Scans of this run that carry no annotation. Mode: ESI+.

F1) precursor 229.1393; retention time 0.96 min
70.034:21 84.932:3 86.068:34 95.032:5 113.936:3 114.900:3 116.045:100 116.971:3 117.047:6 154.064:7 196.088:12

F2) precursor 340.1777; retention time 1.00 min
130.066:2 131.067:1 137.000:72 138.004:5 155.098:2 187.127:3 194.064:100 195.066:10 196.066:1 204.152:6 308.150:5 340.178:7

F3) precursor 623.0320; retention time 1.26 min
289.931:7 331.945:8 351.951:8 393.965:20 413.971:14 415.966:11 455.982:18 457.978:5 475.990:19 477.986:36 540.004:85 541.008:9 558.015:30 623.032:100

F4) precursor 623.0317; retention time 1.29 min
289.934:7 331.945:11 351.953:7 393.963:17 413.971:12 415.967:12 455.982:16 457.981:5 475.990:17 477.985:30 540.005:84 541.006:8 558.016:27 623.031:100

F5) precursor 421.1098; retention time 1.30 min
99.052:13 100.060:69 126.079:12 152.098:18 233.921:17 348.040:8 362.060:17 363.063:9 364.056:13 379.086:11 404.082:100 405.085:19 406.077:45 421.109:61

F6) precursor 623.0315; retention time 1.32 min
289.932:5 331.944:8 351.949:6 393.964:16 413.971:11 415.967:11 455.982:14 457.983:6 475.990:21 477.986:30 540.004:84 541.006:8 558.014:30 623.032:100

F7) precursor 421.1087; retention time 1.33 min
99.052:12 100.060:68 127.086:14 233.921:24 235.919:16 290.981:12 292.979:11 362.057:42 363.060:9 364.058:23 404.081:100 405.085:24 406.080:60 421.108:62

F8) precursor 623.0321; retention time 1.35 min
289.932:5 331.945:8 351.951:5 393.964:16 413.970:11 415.966:11 455.983:14 457.978:4 475.990:16 477.985:32 540.004:80 541.007:8 558.014:25 623.031:100

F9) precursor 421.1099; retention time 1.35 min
99.054:8 100.059:53 114.077:25 233.920:46 235.917:13 290.983:64 292.979:29 362.058:60 363.063:14 364.058:31 404.083:100 405.086:20 406.079:53 421.107:62

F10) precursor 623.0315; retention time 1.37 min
289.932:5 331.944:8 351.950:6 393.964:15 413.970:9 415.967:10 455.984:13 457.976:6 475.989:14 477.985:28 540.004:85 541.007:10 558.014:25 623.032:100

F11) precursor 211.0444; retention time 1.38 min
72.051:9 84.052:13 97.050:11 97.952:24 100.061:20 106.919:100 108.916:46 112.087:73 114.077:62 129.115:34 133.932:9 159.927:48 161.924:27 188.168:17

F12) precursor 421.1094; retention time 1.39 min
100.060:30 114.077:68 233.920:57 235.918:44 290.982:100 291.987:13 292.978:55 362.058:71 363.062:10 364.056:56 404.082:55 405.081:10 406.077:43 421.109:52

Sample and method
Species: Clavariadelphus occidentalis
MS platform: impact HD
Study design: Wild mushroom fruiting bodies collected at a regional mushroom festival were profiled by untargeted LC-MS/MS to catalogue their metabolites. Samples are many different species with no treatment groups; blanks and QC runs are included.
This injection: material: mushroom fruiting body tissue; setting: wild collected, mushroom festival, rural; extract: methanol
Title: Mount Pisgah Mushrooms 2019 Samples
